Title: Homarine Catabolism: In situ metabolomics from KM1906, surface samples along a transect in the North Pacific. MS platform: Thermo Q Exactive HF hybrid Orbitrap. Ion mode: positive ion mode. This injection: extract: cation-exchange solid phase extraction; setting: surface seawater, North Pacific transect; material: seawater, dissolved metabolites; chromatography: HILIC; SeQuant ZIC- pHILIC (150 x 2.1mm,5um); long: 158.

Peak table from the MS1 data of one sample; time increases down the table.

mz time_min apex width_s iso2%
314.148 0.68 2.6e4 47 -
84.045 0.68 2.6e4 6 -
256.166 0.68 2.2e4 56 -
394.353 0.68 1.6e4 27 -
120.056 0.69 8.3e4 6 -
96.045 0.69 8.3e4 16 -
96.056 0.69 7.8e4 9 -
69.045 0.69 6.3e4 10 -
107.061 0.69 5.6e4 9 -
111.056 0.69 5.1e4 17 -
123.056 0.69 4.9e4 7 -
77.039 0.69 4.4e4 14 -
111.067 0.69 4.2e4 11 -
84.056 0.69 3.7e4 15 -
113.046 0.69 3.5e4 8 -
138.066 0.69 3.5e4 5 -
150.128 0.69 3.3e4 8 -
397.166 0.69 3.2e4 7 -
106.066 0.69 3.1e4 8 -
134.097 0.69 3.1e4 17 -
105.070 0.69 2.7e4 6 -
71.050 0.69 2.7e4 19 -
120.081 0.69 2.6e4 24 -
384.146 0.69 2.4e4 41 -
493.327 0.69 2.3e4 21 -
182.027 0.69 2.2e4 6 -
220.170 0.69 2.0e4 21 -
322.910 0.69 1.9e4 24 -
166.050 0.69 1.7e4 25 -
158.097 0.71 3.1e4 22 -
339.088 0.71 2.9e4 43 -
97.051 0.71 2.6e4 9 -
428.276 0.71 2.5e4 60 -
124.039 0.71 2.2e4 18 -
227.362 0.71 2.1e4 4 -
113.071 0.71 2.1e4 23 -
136.062 0.71 2.0e4 10 -
209.013 0.71 1.8e4 13 -
72.045 0.71 1.7e4 19 -
140.143 0.72 4.4e4 21 -
343.154 0.72 1.5e4 67 -
110.072 0.74 3.8e4 16 -
183.030 0.74 2.1e4 35 -
104.107 0.74 1.9e4 24 -
401.887 0.74 1.9e4 73 -
154.123 0.74 1.7e4 6 -
108.045 0.76 2.1e4 17 -
185.117 0.76 2.0e4 32 -
262.144 0.76 1.9e4 46 -
82.066 0.76 1.8e4 36 -
318.300 0.76 1.6e4 16 -
105.034 0.76 1.5e4 10 -
610.185 0.76 1.5e4 6 -
93.045 0.77 3.6e4 48 -
313.176 0.77 2.8e4 14 -
142.996 0.77 1.7e4 42 -
91.030 0.79 7.0e4 107 -
243.207 0.79 1.6e4 13 -
216.159 0.79 1.5e4 10 -
179.064 0.80 3.3e4 52 -
117.103 0.80 3.0e4 17 -
116.053 0.80 2.7e4 13 -
199.049 0.80 2.3e4 78 -
709.516 0.80 2.3e4 9 -
124.112 0.80 1.5e4 41 -
340.348 0.82 2.0e4 10 -
139.075 0.82 1.7e4 38 -
381.384 0.82 1.7e4 39 -
275.176 0.82 1.5e4 6 -
109.065 0.83 1.6e4 22 -
123.081 0.83 1.5e4 7 -
322.910 0.83 1.4e4 6 -
438.379 0.85 1.6e4 33 -
160.023 0.86 2.1e4 30 -
227.356 0.86 1.9e4 19 -
202.144 0.86 1.6e4 41 -
482.405 0.86 1.5e4 49 -
256.059 0.88 2.1e4 72 -
156.102 0.88 1.9e4 6 -
126.075 0.89 1.7e4 48 -
213.065 0.91 1.9e4 41 -
133.064 0.91 1.8e4 19 -
460.269 0.92 1.9e4 21 -
189.149 0.94 1.7e4 55 -
334.310 0.94 1.5e4 8 -
81.045 0.96 8.4e4 53 -
141.113 0.96 7.8e4 25 -
196.081 0.96 2.0e4 23 -
104.037 0.96 1.9e4 35 -
117.066 0.96 1.7e4 72 -
154.123 0.96 1.7e4 27 -
105.034 0.96 1.6e4 5 -
208.170 0.97 2.2e4 77 -
302.306 0.97 2.1e4 55 -
141.983 0.97 1.9e4 38 -
78.956 0.97 1.6e4 38 -
416.374 0.99 1.8e4 26 -
101.116 0.99 1.7e4 16 -
228.123 0.99 1.6e4 16 -
181.015 1.00 1.9e4 42 -
251.985 1.00 1.9e4 31 -
334.944 1.00 1.7e4 31 -
199.144 1.00 1.6e4 20 -
264.160 1.00 1.5e4 12 -
83.086 1.00 1.5e4 9 -
399.347 1.03 1.5e4 11 -
100.040 1.05 1.6e4 20 -
240.171 1.06 1.6e4 19 -
157.122 1.06 1.6e4 16 -
88.022 1.08 1.6e4 68 -
251.223 1.08 1.5e4 40 -
322.910 1.10 1.6e4 23 -
170.118 1.10 1.6e4 9 -
213.114 1.10 1.6e4 20 -
223.977 1.11 4.4e4 86 -
256.264 1.11 3.2e4 79 -
166.975 1.11 1.5e4 34 -
437.346 1.13 1.7e4 65 -
198.149 1.13 1.5e4 25 -
212.033 1.16 3.1e4 78 -
318.300 1.16 1.6e4 36 -
168.123 1.18 1.8e4 10 -
81.070 1.19 1.9e4 14 -
340.348 1.19 1.4e4 24 -
383.114 1.21 1.6e4 10 -
146.980 1.22 6.7e4 88 -
227.348 1.22 1.9e4 19 -
246.243 1.22 1.7e4 52 -
216.067 1.22 1.6e4 19 -
399.109 1.24 2.8e4 42 -
126.075 1.25 1.6e4 23 -
72.045 1.27 1.5e4 19 -
338.056 1.29 2.6e4 21 -
278.903 1.29 2.1e4 49 -
234.185 1.32 2.9e4 32 -
243.207 1.32 2.1e4 39 -
425.267 1.32 1.5e4 26 -
166.117 1.33 1.6e4 6 -
193.095 1.33 1.6e4 46 -
60.058 1.33 1.5e4 23 -
355.368 1.35 2.4e4 37 -
382.877 1.35 1.7e4 47 -
497.970 1.36 1.6e4 50 -
180.102 1.36 1.5e4 26 -
166.050 1.38 2.2e4 37 -
552.871 1.38 1.6e4 16 -
104.037 1.40 1.5e4 11 -
141.113 1.41 7.2e4 14 -
383.114 1.41 1.5e4 12 -
702.214 1.43 4.4e4 6 -
628.195 1.43 4.3e4 7 36
555.177 1.43 3.3e4 5 -
391.073 1.43 3.1e4 6 -
556.174 1.43 2.4e4 6 -
209.013 1.43 2.3e4 37 -
475.298 1.43 2.3e4 18 -
776.234 1.43 2.2e4 5 -
444.405 1.43 2.0e4 5 -
463.131 1.43 2.0e4 4 -
312.041 1.43 1.8e4 46 -
194.997 1.43 1.5e4 8 -
335.011 1.44 8.3e4 7 -
292.014 1.44 8.0e4 60 -
554.176 1.44 5.4e4 6 -
536.166 1.44 3.9e4 19 -
371.101 1.44 3.0e4 6 -
472.437 1.44 2.5e4 5 -
246.243 1.44 1.6e4 8 -
480.158 1.46 3.8e4 7 -
318.028 1.46 3.3e4 59 -
223.064 1.46 3.3e4 8 -
610.184 1.46 1.9e4 9 -
684.204 1.46 1.9e4 5 -
202.144 1.46 1.6e4 7 -
96.056 1.47 5.5e4 25 -
85.051 1.47 5.1e4 12 -
123.056 1.47 4.7e4 5 -
389.112 1.47 2.8e4 8 -
106.066 1.47 2.7e4 19 -
297.082 1.47 2.5e4 7 -
97.051 1.47 2.4e4 5 -
213.077 1.47 1.9e4 6 -
220.170 1.47 1.9e4 13 -
126.066 1.47 1.9e4 60 -
120.081 1.47 1.7e4 12 -
464.374 1.47 1.7e4 7 -
357.098 1.47 1.6e4 6 -
120.056 1.49 5.9e4 8 -
111.056 1.49 4.5e4 24 -
107.061 1.49 4.1e4 15 -
69.045 1.49 3.8e4 15 -
84.056 1.49 3.3e4 8 -
134.097 1.49 2.6e4 11 -
416.373 1.49 1.6e4 25 -
394.353 1.49 1.6e4 33 -
327.008 1.51 2.4e4 8 -
273.097 1.51 2.3e4 4 -
278.212 1.51 1.9e4 45 -
420.332 1.51 1.8e4 21 -
101.080 1.51 1.7e4 7 -
104.107 1.51 1.6e4 37 -
212.165 1.51 1.5e4 7 -
210.029 1.51 1.5e4 9 -
244.264 1.52 2.7e4 20 -
332.186 1.52 2.3e4 37 -
473.265 1.52 1.9e4 8 -
447.347 1.52 1.6e4 6 -
268.154 1.54 2.7e4 7 -
228.105 1.54 2.4e4 10 -
131.163 1.54 2.0e4 41 -
227.201 1.54 1.9e4 17 -
227.342 1.54 1.9e4 21 -
140.082 1.54 1.5e4 7 -
150.027 1.55 3.6e4 19 -
236.164 1.55 3.0e4 12 -
329.005 1.55 2.3e4 9 -
165.139 1.55 2.1e4 31 -
241.068 1.55 2.0e4 5 -
292.223 1.57 8.3e4 11 -
294.952 1.57 7.2e4 72 -
354.099 1.57 4.8e4 17 -
322.186 1.57 4.3e4 9 -
308.207 1.57 3.6e4 14 -
277.128 1.57 3.5e4 9 -
328.191 1.57 3.0e4 7 -
382.130 1.57 2.2e4 11 -
280.176 1.58 5.9e4 14 -
293.196 1.58 5.7e4 11 -
222.170 1.58 5.1e4 12 -
314.233 1.58 4.4e4 16 -
233.175 1.58 4.4e4 12 -
294.191 1.58 3.9e4 17 -
294.155 1.58 3.7e4 8 -
292.175 1.58 3.2e4 7 -
105.043 1.58 3.0e4 11 -
269.147 1.58 2.9e4 7 -
304.248 1.58 2.5e4 30 -
286.238 1.58 1.7e4 6 -
250.165 1.60 6.6e4 8 -
185.154 1.60 5.7e4 15 -
267.195 1.60 4.4e4 15 -
269.175 1.60 4.4e4 8 -
266.160 1.60 4.3e4 11 -
153.127 1.60 4.1e4 17 -
270.206 1.60 3.2e4 17 -
283.133 1.60 2.9e4 9 -
193.159 1.60 2.8e4 8 -
227.102 1.60 2.1e4 6 -
246.149 1.60 1.9e4 9 -
205.122 1.60 1.8e4 5 -
296.207 1.61 7.0e4 9 -
213.148 1.61 6.8e4 15 -
310.222 1.61 6.6e4 12 -
316.188 1.61 6.0e4 13 -
258.206 1.61 6.0e4 10 -
286.201 1.61 5.6e4 18 -
205.144 1.61 5.5e4 11 -
279.180 1.61 5.5e4 9 -
221.154 1.61 5.0e4 18 -
249.185 1.61 4.4e4 14 -
254.139 1.61 4.1e4 7 -
274.165 1.61 4.0e4 15 -
256.191 1.61 4.0e4 16 -
223.169 1.61 4.0e4 13 -
324.238 1.61 3.6e4 7 -
234.170 1.61 3.6e4 14 -
228.149 1.61 3.4e4 8 -
330.228 1.61 3.2e4 6 -
199.133 1.63 8.4e4 11 -
217.089 1.63 7.7e4 14 -
261.143 1.63 6.9e4 16 -
107.071 1.63 6.6e4 5 -
287.179 1.63 5.9e4 16 -
288.181 1.63 4.7e4 20 -
237.185 1.63 4.4e4 12 -
211.169 1.63 4.1e4 15 -
179.143 1.63 3.7e4 13 -
469.938 1.63 3.5e4 7 -
193.002 1.63 3.4e4 14 -
199.054 1.63 3.4e4 16 -
236.149 1.63 3.0e4 12 -
71.050 1.63 2.6e4 10 -
189.149 1.63 2.5e4 18 -
249.206 1.63 1.7e4 7 -
157.122 1.64 7.9e4 9 -
87.045 1.64 6.9e4 21 -
391.961 1.64 4.1e4 10 -
213.113 1.64 3.4e4 11 -
246.134 1.64 3.1e4 9 -
106.053 1.64 2.9e4 97 -
223.133 1.64 2.7e4 8 -
99.081 1.64 2.6e4 9 -
249.170 1.66 7.5e4 8 -
261.121 1.66 6.9e4 28 -
197.154 1.66 6.1e4 17 -
155.047 1.66 5.4e4 7 -
140.011 1.66 5.4e4 9 -
207.138 1.66 4.7e4 21 -
192.123 1.66 3.7e4 7 -
253.180 1.66 3.5e4 22 -
282.170 1.66 3.1e4 9 -
147.080 1.66 3.1e4 10 -
177.127 1.66 2.9e4 11 -
198.128 1.66 2.6e4 42 -
216.159 1.67 8.1e4 14 -
326.254 1.67 7.9e4 7 -
225.148 1.67 7.9e4 16 -
250.051 1.67 7.8e4 8 -
492.324 1.67 6.7e4 113 -
216.095 1.67 6.6e4 17 -
272.143 1.67 6.2e4 13 -
244.154 1.67 5.7e4 14 -
260.186 1.67 5.5e4 15 -
240.181 1.67 5.3e4 15 -
237.091 1.67 5.2e4 7 -
273.254 1.67 5.1e4 23 -
193.122 1.67 5.0e4 16 -
216.123 1.67 4.6e4 17 -
206.139 1.67 4.3e4 9 -
261.110 1.67 4.2e4 12 -
186.185 1.67 4.1e4 14 -
227.128 1.67 4.0e4 23 -
396.916 1.67 3.9e4 17 -
215.164 1.67 3.9e4 10 -
175.097 1.67 3.8e4 7 -
302.196 1.67 3.7e4 16 -
294.227 1.67 3.5e4 10 -
178.986 1.67 3.2e4 33 -
272.222 1.67 3.0e4 16 -
680.481 1.67 2.9e4 14 -
241.180 1.67 2.6e4 12 -
211.133 1.69 8.5e4 12 -
155.070 1.69 7.6e4 8 -
313.996 1.69 6.9e4 13 -
135.081 1.69 4.4e4 18 -
168.110 1.69 4.1e4 6 -
255.102 1.69 4.1e4 5 -
113.060 1.69 4.1e4 19 -
362.170 1.69 3.9e4 4 -
335.978 1.69 3.7e4 43 -
209.117 1.69 3.4e4 10 -
326.217 1.69 3.2e4 6 -
474.894 1.69 3.2e4 83 -
203.107 1.69 2.9e4 14 -
298.238 1.69 2.8e4 13 -
242.175 1.69 2.6e4 7 -
91.042 1.71 6.8e4 20 -
187.097 1.71 5.9e4 11 -
133.101 1.71 4.8e4 22 -
77.039 1.71 4.5e4 27 -
127.112 1.71 4.1e4 25 -
246.207 1.71 3.9e4 12 -
177.091 1.71 3.7e4 9 -
248.186 1.71 3.0e4 7 -
177.112 1.72 7.9e4 6 -
111.044 1.72 7.4e4 10 -
197.117 1.72 7.3e4 11 -
233.078 1.72 6.8e4 7 -
227.164 1.72 6.4e4 16 -
237.148 1.72 5.5e4 15 -
288.217 1.72 5.0e4 17 -
258.170 1.72 4.6e4 20 -
282.191 1.72 4.6e4 10 -
229.144 1.72 4.1e4 22 -
316.248 1.72 4.1e4 11 -
222.134 1.72 4.0e4 6 -
129.091 1.72 3.9e4 8 -
302.233 1.72 3.8e4 11 -
260.222 1.72 3.6e4 9 -
157.170 1.72 3.6e4 10 -
178.086 1.72 3.5e4 6 -
151.076 1.72 3.2e4 21 -
328.197 1.72 3.2e4 5 -
120.081 1.72 3.1e4 6 -
300.180 1.72 2.7e4 21 -
316.212 1.72 2.6e4 17 -
137.132 1.72 2.5e4 9 -
145.122 1.74 7.7e4 7 -
236.186 1.74 5.8e4 8 -
157.086 1.74 5.8e4 6 -
119.086 1.74 5.7e4 22 -
231.159 1.74 5.1e4 27 -
235.169 1.74 5.1e4 16 -
82.053 1.74 4.3e4 162 -
214.144 1.74 4.1e4 41 -
82.066 1.74 4.0e4 5 -
284.171 1.74 3.3e4 4 -
224.128 1.74 3.2e4 11 -
239.212 1.74 2.8e4 11 -
178.123 1.75 6.5e4 11 -
182.081 1.75 6.1e4 8 -
123.044 1.75 5.8e4 7 -
232.191 1.75 5.4e4 8 -
202.108 1.75 4.6e4 8 -
170.154 1.75 4.4e4 18 -
135.117 1.75 4.0e4 24 -
324.217 1.75 3.5e4 39 -
88.096 1.75 2.5e4 7 -
138.066 1.75 2.5e4 18 -
172.146 1.77 7.3e4 7 -
